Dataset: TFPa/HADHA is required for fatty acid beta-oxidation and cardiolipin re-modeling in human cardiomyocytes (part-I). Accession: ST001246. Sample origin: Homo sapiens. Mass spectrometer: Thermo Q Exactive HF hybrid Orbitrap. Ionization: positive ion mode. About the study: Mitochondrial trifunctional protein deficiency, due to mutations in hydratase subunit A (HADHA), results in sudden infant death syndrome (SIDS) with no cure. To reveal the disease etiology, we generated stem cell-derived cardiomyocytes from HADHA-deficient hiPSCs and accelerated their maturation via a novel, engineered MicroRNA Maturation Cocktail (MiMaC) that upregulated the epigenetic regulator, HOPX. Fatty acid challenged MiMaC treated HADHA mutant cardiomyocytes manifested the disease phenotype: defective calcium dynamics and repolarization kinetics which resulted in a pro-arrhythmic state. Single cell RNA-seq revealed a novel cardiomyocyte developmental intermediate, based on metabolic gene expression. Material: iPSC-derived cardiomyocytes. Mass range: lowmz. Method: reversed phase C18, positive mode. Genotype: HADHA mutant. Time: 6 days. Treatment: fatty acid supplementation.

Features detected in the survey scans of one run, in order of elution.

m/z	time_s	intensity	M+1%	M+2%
728.5230	251	6.5e5	44	-
387.2892	251	5.6e5	30	-
907.3282	251	5.0e5	-	-
217.5968	251	4.6e5	-	-
221.6025	251	4.2e5	-	-
221.8464	251	3.9e5	-	-
557.1853	251	3.4e5	-	-
788.5433	251	2.7e5	-	-
221.8532	251	2.4e5	-	-
239.1151	251	2.3e5	-	-
845.5295	251	2.2e5	39	-
959.3421	251	2.0e5	-	-
912.4152	251	2.0e5	-	-
942.4622	252	1.4e6	67	27
457.3885	252	8.3e5	38	-
927.4256	252	5.9e5	-	-
823.5483	252	3.7e5	54	-
780.5519	252	3.2e5	-	-
138.0913	252	2.2e5	-	-
547.3580	252	2.0e5	-	-
929.4384	252	2.9e5	-	-
198.1766	252	2.5e5	-	-
935.7517	253	5.7e5	85	-
755.5178	253	3.7e5	70	-
1054.4242	253	2.0e5	-	-
900.4139	253	1.9e5	-	-
495.3444	253	1.7e5	-	-
960.3453	253	1.6e5	-	-
502.4463	253	5.1e5	-	-
908.3311	253	4.1e5	19	-
537.3292	253	2.0e5	-	-
559.5197	253	9.3e5	44	-
817.4959	253	9.3e5	48	-
448.3907	253	6.5e5	34	-
214.1014	253	5.7e5	-	-
230.1401	253	3.9e5	-	-
925.7459	253	3.9e5	78	-
819.5132	253	3.8e5	38	-
228.1048	253	3.3e5	-	-
545.5036	253	2.7e5	-	-
544.4939	253	1.5e5	-	-
548.5035	254	2.3e5	-	-
875.4539	254	2.1e5	-	-
214.0704	254	2.0e5	-	-
279.1757	254	1.5e5	-	-
492.4406	254	5.8e5	28	-
534.4884	254	1.7e5	-	-
383.3308	255	4.2e5	32	-
216.9227	255	1.5e5	-	-
427.3777	255	4.4e5	27	-
444.4046	255	3.7e5	29	-
854.5691	255	2.1e5	59	-
677.5589	255	1.8e5	49	-
190.0498	255	1.5e5	-	-
131.1623	256	1.8e6	-	-
561.5347	256	2.1e5	-	-
961.4541	256	1.7e5	-	-
859.5332	256	1.5e6	47	17
903.4974	256	8.5e5	51	15
734.5699	257	1.9e5	50	-
447.3830	257	8.4e5	-	-
776.5197	257	7.9e5	46	-
258.0974	257	2.4e5	-	-
196.1591	258	1.5e5	-	-
214.1086	258	1.7e5	-	-
492.4045	259	6.0e5	-	-
447.3466	259	5.9e5	34	-
726.5046	259	2.6e5	-	-
187.0615	259	6.4e5	-	-
987.4703	259	1.6e5	58	54
132.1382	259	5.0e5	-	-
858.5180	259	1.6e5	-	-
300.1444	260	5.7e5	-	-
445.3674	260	3.4e5	15	-
774.5665	260	2.8e5	-	-
195.1573	260	2.3e5	-	-
930.6033	260	1.7e5	-	-
575.5032	260	7.5e5	39	-
835.5328	260	3.0e5	40	-
923.4979	260	1.9e5	60	-
213.2295	260	1.5e5	-	-
721.5856	261	9.5e5	42	-
929.5122	261	7.7e5	53	20
852.5589	261	6.5e5	44	-
857.5147	261	2.9e5	-	-
711.5406	261	2.8e5	43	-
167.0338	261	2.6e5	-	-
845.5304	261	2.2e5	77	-
788.5577	261	1.9e5	-	-
708.5534	261	1.8e5	-	-
130.1644	261	1.6e5	-	-
742.5379	261	1.6e5	-	-
478.3889	261	1.4e6	32	-
830.5690	261	1.2e6	68	18
156.1131	261	1.2e6	-	-
236.1675	261	1.1e6	12	-
752.5200	261	1.1e6	53	-
747.6012	261	5.6e5	40	-
840.5735	261	4.0e5	52	-
187.0575	261	3.9e5	-	-
393.2898	261	2.9e5	-	-
464.4096	261	2.4e5	-	-
121.0284	261	2.3e5	-	-
182.6311	261	2.2e5	-	-
265.1435	261	2.2e5	-	-
279.1410	261	2.2e5	-	-
226.2166	261	1.8e5	-	-
651.5346	261	1.8e5	57	-
492.4403	261	1.7e5	-	-
614.4087	261	1.7e5	61	-
340.2929	261	1.6e5	-	-
415.2115	261	1.6e5	-	-
200.0737	262	5.0e5	-	-
214.0738	262	3.4e5	-	-
493.4080	262	2.2e5	-	-
279.1770	262	1.7e5	-	-
352.2481	262	5.2e5	23	-
405.3724	262	2.9e5	-	-
716.2288	263	4.3e5	69	53
363.2890	263	3.7e5	23	-
928.5905	263	2.5e5	-	-
799.5484	263	2.3e5	48	-
843.5115	263	1.8e5	53	-
561.5350	263	1.5e5	30	-
816.5750	263	5.9e5	48	19
821.5304	263	3.6e5	45	-
559.5197	263	3.1e5	45	-
464.3732	263	2.1e5	-	-
214.1000	264	6.4e5	-	-
225.2092	264	2.1e5	-	-
894.9967	264	1.5e5	-	-
131.1623	264	1.8e6	-	-
436.3418	264	1.2e6	-	-
878.5745	264	7.7e5	45	12
325.2203	264	7.0e5	-	-
601.5187	264	6.7e5	45	-
129.1022	264	5.6e5	-	-
883.5303	264	5.5e5	50	-
861.5478	264	2.3e5	52	-
905.5116	264	2.1e5	46	-
413.2660	264	1.5e6	-	-
810.5277	264	2.8e5	47	-
760.5130	264	2.0e5	51	-
856.5845	265	5.6e5	54	19
279.1447	265	1.8e5	-	-
214.0800	266	7.4e5	-	-
414.2695	266	4.1e5	13	-
323.1964	266	2.8e5	-	-
531.4076	266	2.4e5	24	-
692.5222	266	2.1e5	-	-
568.5777	266	1.8e5	-	-
214.0331	266	1.5e5	-	-
214.1015	266	7.3e5	-	-
481.4729	266	6.5e5	34	-
214.1088	266	2.1e5	-	-
216.9227	266	1.9e5	-	-
214.9524	267	1.9e5	-	-
836.5423	267	1.8e5	-	-
213.2325	267	1.7e5	-	-
741.5516	267	6.6e5	44	-
664.5276	268	1.3e6	38	11
860.4941	268	4.9e5	62	38
818.5089	268	1.9e5	-	-
824.5910	268	1.9e5	31	-
184.0734	268	1.8e5	-	-
195.1348	268	4.2e5	-	-
870.5240	268	3.1e5	18	-
803.0375	268	2.9e5	-	-
195.1405	268	2.7e5	-	-
195.3857	268	1.9e5	-	-
130.1645	268	1.5e5	-	-
815.5431	269	1.8e5	-	-
214.1008	269	6.7e5	-	-
887.5130	269	1.9e5	-	-
861.5482	269	1.7e5	-	-
778.5357	270	1.2e6	48	-
738.5077	270	5.3e5	35	-
816.5762	270	3.8e5	65	-
125.1073	270	3.2e5	-	-
363.2892	270	2.9e5	-	-
602.5220	270	2.4e5	-	-
764.5442	270	1.9e5	-	-
900.6016	270	1.9e5	31	-
512.5036	270	1.8e5	-	-
746.5111	270	1.6e5	72	-
821.5299	270	2.8e5	53	-
842.5899	270	2.7e5	56	-
464.4098	270	2.0e5	-	-
575.5032	270	1.9e5	32	-
786.5284	270	1.9e5	-	-
226.9513	270	1.7e5	-	-
832.5852	270	7.8e5	55	23
317.1147	270	3.0e5	-	-
259.1472	270	1.8e5	-	-
766.5600	271	6.9e5	50	-
313.2735	271	6.6e5	22	-
771.5148	271	5.1e5	41	-
749.5324	271	4.7e5	44	-
793.4958	271	2.3e5	56	-
385.3463	271	2.2e5	-	-
210.0583	271	1.7e5	-	-
1046.6598	271	4.1e5	65	-
437.3454	271	3.5e5	-	-
1024.6774	271	3.0e5	57	-
435.3216	271	2.2e5	-	-
211.1934	271	2.0e5	-	-
847.5460	271	1.9e5	-	-
389.3053	271	1.5e5	-	-
242.1205	272	2.7e5	-	-
195.1226	272	2.3e5	-	-
158.1538	272	1.7e5	-	-
886.5085	272	1.5e5	-	-
338.2325	272	2.9e5	-	-
828.5514	273	1.4e6	50	-
380.2793	273	1.4e6	25	-
909.5467	273	3.4e5	65	13
862.5089	273	1.8e5	61	-
931.5278	273	1.6e5	-	-
214.0706	273	1.6e5	-	-
214.1475	273	1.5e5	-	-
768.5536	273	1.2e6	49	-
850.2511	273	7.2e5	54	62
904.5909	273	6.8e5	57	17
469.3651	273	6.8e5	28	-
627.5349	273	6.0e5	-	-
1181.7514	273	4.4e5	60	28
573.5358	273	3.8e5	36	-
445.3674	273	2.5e5	-	-
371.2402	273	2.5e5	-	-
887.5643	273	2.3e5	54	-
690.5437	273	2.2e5	50	-
131.1626	274	1.5e6	-	-
139.1230	274	3.5e5	-	-
819.5126	275	6.5e5	48	-
188.0547	275	3.9e5	-	-
820.6051	275	2.5e5	-	-
464.4099	275	2.4e5	-	-
195.6387	275	2.0e5	-	-
511.4719	275	1.5e5	-	-
770.5604	275	1.5e5	-	-
788.6264	275	1.7e5	-	-
718.5382	275	8.5e5	38	-
740.5607	275	3.9e5	-	-
611.5399	275	2.1e5	-	-
575.5508	275	1.8e5	-	-
752.5199	276	6.4e5	66	-
738.5079	276	8.2e5	44	-
722.5480	277	4.3e5	-	-
703.2355	277	3.6e5	-	-
343.2858	277	3.5e5	-	-
189.3860	277	2.0e5	-	-
832.5851	277	1.8e6	46	19
176.1459	277	1.6e6	-	-
124.9998	277	9.0e5	-	-
726.9401	277	6.3e5	-	-
176.3917	277	5.7e5	-	-
189.1348	277	5.2e5	-	-
1078.3435	277	4.3e5	-	-
736.5816	277	3.8e5	-	-
682.2677	277	3.7e5	-	-
176.3965	277	3.4e5	-	-
1065.8490	277	3.3e5	156	-
189.1401	277	3.1e5	-	-
182.6313	277	3.0e5	-	-
189.3906	277	1.5e5	-	-
1076.8415	278	7.4e5	173	-
708.7290	278	6.5e5	-	-
698.4766	278	6.3e5	-	-
728.5670	278	3.2e5	-	-
1106.3190	278	3.0e5	-	-
714.5650	278	1.6e5	-	-
601.5184	279	1.6e6	40	-
861.5497	279	5.7e5	47	-
1103.8289	279	2.6e5	-	-
304.2143	279	3.2e5	-	-
878.5758	279	1.2e6	57	26
726.0597	279	1.1e6	-	-
723.0491	279	3.2e5	-	-
233.1119	279	3.2e5	-	-
214.1014	280	6.3e5	-	-
132.1382	280	5.7e5	-	-
883.5294	280	5.4e5	-	-
741.5291	280	5.3e5	67	-
721.5867	280	5.1e5	53	-
551.5033	280	4.5e5	53	-
793.5427	280	4.4e5	-	-
783.5115	280	2.9e5	59	-
811.5329	280	2.7e5	-	-
754.5341	280	2.4e5	-	-
214.0774	280	1.0e6	-	-
219.0473	280	6.3e5	-	-
159.0303	280	6.1e5	-	-
214.0321	280	1.9e5	-	-
135.0837	281	5.0e5	-	-
212.0740	281	3.3e5	-	-
283.2742	281	2.1e5	-	-
146.0634	281	1.6e5	-	-
214.1055	282	3.0e5	-	-
226.2165	282	1.7e5	-	-
265.1435	282	1.5e5	-	-
828.5523	282	1.3e6	42	28
804.5511	282	1.2e6	42	-
376.3955	282	4.1e5	-	-
786.4749	282	2.8e5	-	-
931.5297	282	2.2e5	-	-
414.2697	282	1.8e5	-	-
371.3152	282	1.7e5	-	-
153.1385	282	1.6e5	-	-
653.5497	282	5.7e5	60	-
889.5714	282	5.4e5	-	-
492.4043	282	4.6e5	24	-
787.5374	282	2.7e5	-	-
741.5612	282	2.6e5	-	-
796.5065	282	2.4e5	-	-
201.6387	282	2.3e5	-	-
744.4938	282	2.3e5	-	-
906.5968	283	1.4e6	-	-
751.5720	283	1.4e6	-	-
176.6361	283	1.3e6	-	-
176.8819	283	8.7e5	-	-
818.5903	283	7.7e5	64	-
930.6064	283	7.1e5	77	-
718.5371	283	5.4e5	34	-
762.6010	283	3.4e5	39	-
842.5888	283	2.3e5	-	-
121.0284	283	2.2e5	-	-
325.2201	283	6.0e5	-	-
176.8868	283	5.7e5	-	-
200.0736	283	5.7e5	-	-
300.1443	283	5.6e5	-	-
781.5558	283	2.8e5	-	-
177.1331	283	1.6e5	-	-
729.0215	284	2.4e5	-	-
323.1965	284	2.3e5	-	-
281.1649	284	5.4e5	-	-
182.3941	284	5.3e5	-	-
302.1442	284	4.3e5	-	-
187.0574	284	4.2e5	-	-
495.4877	284	2.7e5	-	-
419.3152	284	2.4e5	-	-
182.6453	284	2.3e5	-	-
738.5486	284	2.3e5	-	-
661.5274	284	1.7e6	42	-
339.2892	284	1.6e6	25	-
156.1131	284	1.3e6	-	-
236.1674	284	1.1e6	-	-
716.5650	284	9.0e5	35	-
740.5216	284	8.2e5	-	-
365.3047	284	7.4e5	-	-
752.5758	284	6.9e5	-	-
413.2658	284	6.8e5	-	-
786.5330	284	4.8e5	-	-
740.5581	284	4.8e5	-	-
801.5639	284	4.5e5	-	-
678.5433	284	4.3e5	-	-
794.5683	284	4.1e5	-	-
798.5615	284	3.9e5	-	-
813.5476	284	3.7e5	-	-
182.3992	284	3.3e5	-	-
823.5452	284	3.1e5	-	-
747.6009	284	3.0e5	-	-
371.2401	284	2.9e5	-	-
698.5562	284	2.4e5	-	-
722.5116	285	1.4e6	51	9
187.0615	285	6.8e5	-	-
188.0545	285	4.3e5	-	-
393.2899	285	3.1e5	-	-
130.1612	285	2.7e5	-	-
858.5267	285	6.1e5	-	-
736.5111	285	2.5e5	-	-
338.2324	285	2.3e5	-	-
213.2304	285	2.1e5	-	-
380.2791	286	1.3e6	24	-
744.5534	286	1.2e6	40	-
688.4906	286	8.2e5	46	-
812.5444	286	7.5e5	-	-
714.5058	286	6.6e5	39	-
352.2481	286	4.5e5	-	-
742.5740	286	4.2e5	-	-
338.3414	286	2.9e5	-	-
772.5275	286	2.8e5	-	-
170.0963	286	2.7e5	-	-
802.5671	286	2.3e5	-	-
445.3672	286	2.2e5	-	-
208.1429	286	1.6e5	-	-
859.6018	286	1.1e6	39	-
478.3888	286	1.1e6	40	-
436.3416	286	8.6e5	33	-
771.5717	286	5.3e5	-	-
708.9273	286	3.3e5	-	-
587.5513	286	3.2e5	-	-
447.3828	286	2.8e5	-	-
186.0532	287	1.7e5	-	-
216.0949	287	6.3e5	-	-
183.3857	287	1.6e6	-	-
863.5634	287	1.4e6	44	-
770.5699	287	1.3e6	-	-
183.3909	287	1.0e6	-	-
733.6182	287	8.6e5	-	-
226.1434	287	7.1e5	-	-
